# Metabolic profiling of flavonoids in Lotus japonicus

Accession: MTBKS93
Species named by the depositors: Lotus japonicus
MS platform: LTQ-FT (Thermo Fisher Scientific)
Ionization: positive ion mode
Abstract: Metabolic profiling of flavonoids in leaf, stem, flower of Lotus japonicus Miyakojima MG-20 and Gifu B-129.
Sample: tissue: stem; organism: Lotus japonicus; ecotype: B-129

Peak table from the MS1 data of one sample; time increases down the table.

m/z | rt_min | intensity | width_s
638.1539 | 28.78 | 5.5e4 | 7
252.4091 | 28.78 | 2.6e4 | 6
758.6880 | 28.78 | 2.6e4 | 4
260.0452 | 28.78 | 2.2e4 | 6
1019.2734 | 28.80 | 9.3e4 | 6
250.2104 | 28.80 | 6.8e4 | 11
701.2310 | 28.80 | 4.9e4 | 9
845.2410 | 28.80 | 3.9e4 | 8
495.2463 | 28.80 | 3.3e4 | 10
599.1664 | 28.80 | 3.1e4 | 7
376.0343 | 28.80 | 3.0e4 | 14
378.0312 | 28.80 | 2.7e4 | 4
385.0390 | 28.80 | 2.6e4 | 25
1059.2053 | 28.80 | 2.1e4 | 7
757.1889 | 28.81 | 5.4e4 | 7
284.2080 | 28.81 | 4.6e4 | 18
696.2758 | 28.81 | 3.5e4 | 9
252.4105 | 28.81 | 3.4e4 | 7
291.0875 | 28.83 | 4.2e4 | 5
300.2030 | 28.83 | 2.9e4 | 18
465.1337 | 28.83 | 2.7e4 | 19
894.3885 | 28.85 | 7.2e4 | 8
328.2345 | 28.85 | 3.3e4 | 60
602.3438 | 28.85 | 2.5e4 | 7
741.1626 | 28.85 | 2.1e4 | 8
877.3616 | 28.86 | 8.0e4 | 7
518.1211 | 28.86 | 2.6e4 | 8
737.2100 | 28.86 | 2.2e4 | 7
899.3445 | 28.88 | 6.5e4 | 7
729.2651 | 28.88 | 4.3e4 | 6
321.0832 | 28.88 | 3.0e4 | 10
1047.4636 | 28.88 | 2.3e4 | 6
547.1032 | 28.88 | 2.2e4 | 7
291.0875 | 28.89 | 1.3e5 | 4
478.1945 | 28.91 | 4.5e4 | 10
842.4079 | 28.91 | 2.4e4 | 6
483.1498 | 28.91 | 2.3e4 | 7
379.1020 | 28.92 | 4.4e4 | 7
578.2302 | 28.92 | 2.5e4 | 7
374.1464 | 28.94 | 8.4e4 | 8
641.1758 | 28.94 | 4.4e4 | 6
647.2014 | 28.94 | 3.6e4 | 5
677.2852 | 28.95 | 9.5e4 | 6
409.1854 | 28.95 | 9.4e4 | 10
759.2064 | 28.97 | 3.9e4 | 4
378.0314 | 28.97 | 2.7e4 | 6
757.2662 | 28.97 | 2.3e4 | 12
969.3005 | 28.99 | 2.3e4 | 6
250.2105 | 29.00 | 6.3e4 | 7
591.1875 | 29.00 | 2.3e4 | 9
422.1876 | 29.00 | 2.1e4 | 9
252.2180 | 29.01 | 1.1e5 | 43
378.6079 | 29.01 | 8.5e4 | 12
426.1394 | 29.01 | 5.6e4 | 13
252.4103 | 29.03 | 8.8e4 | 6
433.1154 | 29.03 | 5.8e4 | 12
595.1702 | 29.03 | 3.7e4 | 9
252.4075 | 29.03 | 3.7e4 | 10
802.2839 | 29.03 | 2.3e4 | 11
421.1841 | 29.05 | 1.0e5 | 11
250.2105 | 29.05 | 6.4e4 | 6
252.4088 | 29.05 | 3.3e4 | 13
378.0313 | 29.05 | 2.6e4 | 38
256.1766 | 29.06 | 2.4e4 | 15
776.1990 | 29.08 | 1.1e5 | 12
757.1887 | 29.08 | 9.8e4 | 11
418.6020 | 29.08 | 4.8e4 | 14
261.1320 | 29.08 | 4.0e4 | 26
784.1856 | 29.08 | 3.7e4 | 10
788.1825 | 29.08 | 3.0e4 | 11
1154.3124 | 29.08 | 2.7e4 | 9
422.1980 | 29.09 | 1.1e5 | 9
284.2080 | 29.09 | 3.6e4 | 19
801.1899 | 29.11 | 3.7e4 | 13
439.1155 | 29.12 | 3.5e4 | 14
300.2031 | 29.12 | 3.1e4 | 10
454.1190 | 29.15 | 4.1e4 | 8
426.5882 | 29.15 | 2.6e4 | 15
420.1820 | 29.17 | 1.1e5 | 33
305.1585 | 29.17 | 3.1e4 | 29
267.2371 | 29.17 | 3.0e4 | 7
493.1366 | 29.21 | 1.2e5 | 65
521.2044 | 29.21 | 1.1e5 | 9
556.2418 | 29.21 | 4.4e4 | 9
533.1527 | 29.21 | 2.5e4 | 7
272.1925 | 29.23 | 7.4e4 | 17
561.1973 | 29.23 | 3.5e4 | 7
261.1320 | 29.23 | 3.4e4 | 20
494.1399 | 29.26 | 2.9e4 | 35
345.1171 | 29.28 | 3.3e4 | 8
340.1617 | 29.29 | 4.3e4 | 9
307.0937 | 29.29 | 3.2e4 | 4
908.2492 | 29.31 | 1.0e5 | 8
743.2072 | 29.32 | 4.3e4 | 7
903.2937 | 29.32 | 2.8e4 | 8
389.2187 | 29.34 | 6.0e4 | 10
481.1365 | 29.34 | 2.1e4 | 29
307.0937 | 29.35 | 7.7e4 | 4
463.1165 | 29.35 | 7.5e4 | 4
586.2373 | 29.37 | 5.0e4 | 9
569.2105 | 29.39 | 1.3e5 | 10
591.1927 | 29.39 | 2.5e4 | 10
307.0938 | 29.40 | 9.8e4 | 7
377.0431 | 29.40 | 7.8e4 | 321
437.2378 | 29.43 | 1.3e5 | 9
370.1124 | 29.43 | 1.1e5 | 11
272.1924 | 29.43 | 5.8e4 | 5
415.2556 | 29.43 | 4.0e4 | 9
321.1194 | 29.43 | 3.4e4 | 10
329.0759 | 29.43 | 2.5e4 | 13
460.3138 | 29.45 | 1.0e5 | 9
373.2237 | 29.45 | 5.7e4 | 10
760.3407 | 29.45 | 4.8e4 | 7
755.3855 | 29.45 | 2.3e4 | 6
408.2611 | 29.46 | 1.3e5 | 8
413.2165 | 29.46 | 9.4e4 | 10
870.2719 | 29.46 | 3.1e4 | 8
787.2338 | 29.46 | 2.5e4 | 7
499.1539 | 29.46 | 2.1e4 | 6
272.1931 | 29.48 | 5.8e4 | 9
503.1185 | 29.48 | 2.2e4 | 26
261.1319 | 29.54 | 3.6e4 | 20
300.2029 | 29.54 | 2.9e4 | 26
409.1852 | 29.54 | 2.1e4 | 9
586.2163 | 29.57 | 2.1e4 | 10
603.2429 | 29.59 | 3.6e4 | 10
250.2104 | 29.62 | 5.6e4 | 33
462.6099 | 29.62 | 5.1e4 | 10
443.1343 | 29.62 | 4.4e4 | 7
443.1378 | 29.62 | 3.8e4 | 8
352.1804 | 29.62 | 2.5e4 | 7
424.1621 | 29.62 | 2.5e4 | 7
474.5933 | 29.62 | 2.3e4 | 7
443.1283 | 29.62 | 2.2e4 | 7
271.1856 | 29.63 | 2.6e4 | 25
928.6706 | 29.66 | 3.8e4 | 6
1082.4469 | 29.66 | 2.4e4 | 6
300.2029 | 29.66 | 2.1e4 | 6
252.2180 | 29.68 | 8.1e4 | 21
1082.6152 | 29.68 | 3.7e4 | 7
928.5280 | 29.68 | 3.2e4 | 6
928.0986 | 29.68 | 2.8e4 | 7
928.3848 | 29.68 | 2.8e4 | 8
928.2426 | 29.68 | 2.8e4 | 8
824.3344 | 29.68 | 2.4e4 | 6
829.2903 | 29.68 | 2.3e4 | 6
466.0709 | 29.68 | 2.2e4 | 11
378.0311 | 29.68 | 2.1e4 | 5
377.1472 | 29.73 | 2.3e4 | 8
300.2029 | 29.76 | 2.4e4 | 12
307.0936 | 29.77 | 7.6e4 | 9
829.2449 | 29.77 | 3.0e4 | 7
892.2540 | 29.82 | 4.5e4 | 8
307.0937 | 29.83 | 1.2e5 | 11
329.0757 | 29.83 | 2.7e4 | 7
521.2044 | 29.85 | 5.5e4 | 11
556.2419 | 29.85 | 2.8e4 | 10
460.2199 | 29.86 | 9.8e4 | 9
465.1753 | 29.88 | 6.7e4 | 10
389.2188 | 29.88 | 4.4e4 | 10
603.2430 | 29.88 | 4.4e4 | 8
284.2079 | 29.88 | 3.2e4 | 6
250.2104 | 29.90 | 4.8e4 | 15
608.1984 | 29.90 | 2.5e4 | 9
557.2006 | 29.91 | 3.3e4 | 10
586.2162 | 29.91 | 2.4e4 | 10
540.1740 | 29.91 | 2.4e4 | 9
261.1319 | 29.93 | 2.9e4 | 13
378.0310 | 29.93 | 2.4e4 | 39
562.1560 | 29.94 | 2.1e4 | 10
409.1123 | 29.96 | 3.4e4 | 13
437.1097 | 29.97 | 2.4e4 | 9
851.2268 | 29.97 | 2.2e4 | 8
829.2444 | 29.99 | 1.1e5 | 8
548.1636 | 29.99 | 9.9e4 | 9
570.1458 | 29.99 | 5.4e4 | 9
565.1903 | 30.01 | 5.8e4 | 9
476.1784 | 30.02 | 3.5e4 | 9
481.1336 | 30.02 | 2.8e4 | 9
295.2684 | 30.08 | 5.6e4 | 6
271.1854 | 30.08 | 2.2e4 | 32
870.3076 | 30.10 | 1.5e5 | 7
272.1924 | 30.10 | 7.0e4 | 32
580.1689 | 30.16 | 4.4e4 | 9
330.7003 | 30.16 | 2.2e4 | 4
373.2236 | 30.19 | 2.3e4 | 10
391.2343 | 30.19 | 2.1e4 | 10
330.1988 | 30.21 | 5.3e4 | 9
838.3892 | 30.21 | 3.5e4 | 8
261.1319 | 30.21 | 3.0e4 | 26
583.1668 | 30.21 | 2.3e4 | 11
557.2005 | 30.22 | 4.8e4 | 10
578.2108 | 30.22 | 3.9e4 | 8
843.2237 | 30.22 | 2.9e4 | 7
562.1559 | 30.24 | 3.1e4 | 9
461.0652 | 30.32 | 2.4e4 | 10
413.1437 | 30.32 | 2.2e4 | 11
928.3140 | 30.32 | 2.2e4 | 7
370.1723 | 30.33 | 1.1e5 | 10
375.1278 | 30.33 | 1.0e5 | 10
335.1350 | 30.33 | 8.3e4 | 10
250.2104 | 30.33 | 5.5e4 | 18
408.1882 | 30.33 | 3.6e4 | 14
485.1676 | 30.41 | 8.3e4 | 8
525.1603 | 30.41 | 5.4e4 | 9
520.2049 | 30.41 | 4.7e4 | 8
843.2603 | 30.41 | 4.5e4 | 6
305.1583 | 30.41 | 2.9e4 | 40
328.2343 | 30.41 | 2.8e4 | 44
300.2029 | 30.41 | 2.5e4 | 57
261.1320 | 30.46 | 2.6e4 | 9
870.3077 | 30.47 | 3.0e4 | 7
865.2057 | 30.47 | 2.2e4 | 8
271.1854 | 30.47 | 2.2e4 | 7
843.2238 | 30.49 | 1.4e5 | 8
250.2104 | 30.49 | 5.2e4 | 33
295.2684 | 30.57 | 6.6e4 | 10
284.2085 | 30.57 | 2.8e4 | 7
389.2186 | 30.58 | 9.5e4 | 9
272.1924 | 30.58 | 6.7e4 | 22
411.2008 | 30.58 | 3.0e4 | 8
406.2454 | 30.58 | 2.8e4 | 9
271.1854 | 30.64 | 2.1e4 | 24
651.2529 | 30.66 | 3.8e4 | 66
873.2715 | 30.68 | 4.3e4 | 10
261.1319 | 30.68 | 3.2e4 | 23
587.2114 | 30.68 | 2.3e4 | 9
353.1456 | 30.71 | 7.4e4 | 4
272.1924 | 30.72 | 7.0e4 | 5
335.1350 | 30.72 | 3.6e4 | 4
328.2343 | 30.74 | 2.7e4 | 57
605.2221 | 30.75 | 1.2e5 | 8
610.1776 | 30.75 | 1.2e5 | 9
284.2079 | 30.75 | 3.7e4 | 34
526.1767 | 30.75 | 3.1e4 | 7
481.2642 | 30.77 | 5.0e4 | 9
504.3403 | 30.77 | 4.7e4 | 9
572.2005 | 30.77 | 3.3e4 | 7
376.0341 | 30.77 | 2.8e4 | 73
378.0311 | 30.77 | 2.4e4 | 38
476.3088 | 30.78 | 1.3e5 | 9
252.2179 | 30.80 | 8.3e4 | 28
461.0654 | 30.80 | 2.8e4 | 8
370.1724 | 30.82 | 1.2e5 | 11
335.1351 | 30.82 | 7.5e4 | 9
405.2137 | 30.82 | 3.0e4 | 8
727.2670 | 30.82 | 2.5e4 | 8
422.2404 | 30.82 | 2.1e4 | 9
375.1277 | 30.83 | 1.1e5 | 11
252.2179 | 30.86 | 8.3e4 | 4
727.1758 | 30.88 | 7.9e4 | 8
569.2105 | 30.88 | 3.9e4 | 9
305.1584 | 30.88 | 2.5e4 | 25
250.2104 | 30.96 | 5.2e4 | 17
363.6085 | 30.97 | 2.6e4 | 9
749.1944 | 30.99 | 9.5e4 | 8
363.6064 | 30.99 | 3.3e4 | 8
424.1096 | 30.99 | 2.6e4 | 9
618.2061 | 30.99 | 2.2e4 | 8
295.2684 | 31.02 | 5.6e4 | 6
252.2180 | 31.05 | 8.4e4 | 8
865.2429 | 31.06 | 3.1e4 | 9
261.1319 | 31.10 | 3.5e4 | 19
376.0341 | 31.10 | 2.8e4 | 51
406.2453 | 31.13 | 1.1e5 | 9
389.2187 | 31.13 | 9.2e4 | 9
411.2007 | 31.13 | 7.4e4 | 8
271.1854 | 31.13 | 2.7e4 | 18
434.1676 | 31.14 | 2.7e4 | 10
305.1583 | 31.17 | 2.5e4 | 33
272.1924 | 31.19 | 7.2e4 | 22
295.2685 | 31.21 | 6.5e4 | 19
344.2294 | 31.21 | 2.7e4 | 243
958.3254 | 31.22 | 4.5e4 | 7
250.2103 | 31.24 | 5.1e4 | 4
757.2226 | 31.27 | 6.1e4 | 8
363.1665 | 31.28 | 9.1e4 | 8
398.2037 | 31.28 | 8.2e4 | 10
403.1592 | 31.28 | 5.8e4 | 8
250.2104 | 31.30 | 5.0e4 | 16
252.2179 | 31.33 | 8.8e4 | 15
550.1793 | 31.33 | 2.4e4 | 10
271.1854 | 31.38 | 2.2e4 | 16
633.1459 | 31.41 | 6.4e4 | 10
451.1255 | 31.42 | 9.7e4 | 11
473.1076 | 31.42 | 3.2e4 | 11
476.2229 | 31.42 | 2.7e4 | 21
261.1319 | 31.44 | 3.0e4 | 17
377.0431 | 31.45 | 8.2e4 | 182
423.1992 | 31.45 | 6.6e4 | 9
475.2196 | 31.47 | 1.2e5 | 32
406.1726 | 31.47 | 1.1e5 | 9
428.1546 | 31.47 | 5.2e4 | 10
363.1566 | 31.49 | 6.7e4 | 9
886.2667 | 31.50 | 4.7e4 | 9
865.2426 | 31.50 | 4.0e4 | 12
579.1738 | 31.50 | 2.3e4 | 7
345.1460 | 31.52 | 2.2e4 | 8
555.1735 | 31.53 | 5.6e4 | 9
653.2685 | 31.53 | 3.4e4 | 7
670.2953 | 31.53 | 2.1e4 | 8
250.2103 | 31.55 | 4.8e4 | 7
267.2370 | 31.55 | 4.3e4 | 25
540.6150 | 31.58 | 2.4e4 | 68
510.1815 | 31.59 | 1.5e5 | 8
557.2004 | 31.59 | 2.4e4 | 8
261.1319 | 31.61 | 2.9e4 | 5
739.2488 | 31.64 | 2.2e4 | 7
284.2079 | 31.66 | 3.3e4 | 10
261.1319 | 31.67 | 2.7e4 | 4
1118.7309 | 31.67 | 2.1e4 | 152
250.2104 | 31.69 | 5.2e4 | 6
287.0708 | 31.70 | 5.9e4 | 8
309.0528 | 31.70 | 2.1e4 | 10
841.2456 | 31.70 | 2.1e4 | 7
366.0856 | 31.75 | 3.4e4 | 10
524.1613 | 31.77 | 2.8e4 | 8
378.0311 | 31.77 | 2.4e4 | 56
305.5823 | 31.78 | 5.7e4 | 9
305.5839 | 31.78 | 4.6e4 | 10
630.1376 | 31.78 | 3.4e4 | 8
328.2343 | 31.80 | 2.5e4 | 34
252.2180 | 31.81 | 8.6e4 | 19
250.2104 | 31.81 | 4.9e4 | 11
261.1319 | 31.83 | 3.2e4 | 17
284.2079 | 31.84 | 3.6e4 | 7
719.2197 | 31.86 | 5.8e4 | 9
683.2586 | 31.86 | 4.5e4 | 10
714.2644 | 31.87 | 9.4e4 | 9
411.1416 | 31.87 | 2.4e4 | 9
410.2038 | 31.90 | 1.3e5 | 10
419.2520 | 31.90 | 2.3e4 | 8
799.2337 | 31.92 | 7.1e4 | 8
415.1593 | 31.92 | 7.1e4 | 10
548.3666 | 31.95 | 2.6e4 | 8
520.3352 | 31.97 | 6.7e4 | 10
525.2906 | 31.97 | 2.6e4 | 10
250.2104 | 31.98 | 5.2e4 | 8
389.2186 | 31.98 | 2.8e4 | 9
475.1733 | 32.01 | 7.6e4 | 9
886.2665 | 32.01 | 5.6e4 | 8
267.2370 | 32.01 | 3.9e4 | 20
272.1924 | 32.09 | 7.3e4 | 16
267.2370 | 32.12 | 3.4e4 | 7
295.2684 | 32.14 | 6.4e4 | 7
250.2109 | 32.14 | 4.8e4 | 7
252.2179 | 32.16 | 9.0e4 | 7
857.2763 | 32.16 | 3.6e4 | 8
271.1855 | 32.17 | 2.8e4 | 18
463.1256 | 32.22 | 7.6e4 | 9
295.2684 | 32.22 | 6.4e4 | 8
250.2103 | 32.22 | 5.4e4 | 8
267.2370 | 32.22 | 4.1e4 | 29
363.1566 | 32.23 | 8.4e4 | 8
252.2179 | 32.28 | 9.4e4 | 10
250.2104 | 32.28 | 5.2e4 | 9
595.1687 | 32.29 | 2.1e4 | 8
635.2581 | 32.34 | 5.2e4 | 9
739.2490 | 32.34 | 2.3e4 | 9
272.1924 | 32.37 | 7.5e4 | 12
376.0341 | 32.37 | 2.8e4 | 46
305.1583 | 32.37 | 2.4e4 | 26
250.2104 | 32.40 | 5.0e4 | 7
328.2344 | 32.40 | 3.1e4 | 101
300.2029 | 32.44 | 2.7e4 | 63
393.1772 | 32.45 | 6.7e4 | 10
410.2039 | 32.45 | 3.0e4 | 8
589.1947 | 32.45 | 2.4e4 | 10
415.1593 | 32.45 | 2.1e4 | 8
252.2179 | 32.47 | 1.0e5 | 9
603.2426 | 32.47 | 3.4e4 | 10
424.1620 | 32.47 | 3.1e4 | 17
527.1719 | 32.47 | 2.3e4 | 11
897.2913 | 32.47 | 2.1e4 | 19
295.2685 | 32.48 | 8.0e4 | 9
651.2531 | 32.48 | 2.3e4 | 8
668.2795 | 32.50 | 2.2e4 | 8
896.2879 | 32.51 | 4.3e4 | 21
644.3159 | 32.53 | 4.0e4 | 8
649.2712 | 32.53 | 3.4e4 | 9
252.2179 | 32.56 | 9.5e4 | 8
284.2079 | 32.58 | 3.6e4 | 13
607.2053 | 32.58 | 3.1e4 | 10
562.2160 | 32.59 | 2.5e4 | 10
300.2030 | 32.59 | 2.2e4 | 14
492.2463 | 32.61 | 4.6e4 | 8
514.2211 | 32.61 | 2.8e4 | 7
814.2813 | 32.61 | 2.6e4 | 7
635.2008 | 32.61 | 2.5e4 | 8
284.2079 | 32.62 | 3.5e4 | 6
457.2089 | 32.62 | 3.5e4 | 9
550.2458 | 32.62 | 3.2e4 | 8
497.2018 | 32.62 | 2.6e4 | 8
250.2104 | 32.65 | 5.2e4 | 15
548.2366 | 32.67 | 5.3e4 | 9
531.2099 | 32.69 | 1.2e5 | 9
252.2180 | 32.69 | 9.8e4 | 11
553.1920 | 32.69 | 4.3e4 | 9
272.1925 | 32.70 | 7.0e4 | 9
415.1594 | 32.72 | 4.6e4 | 10
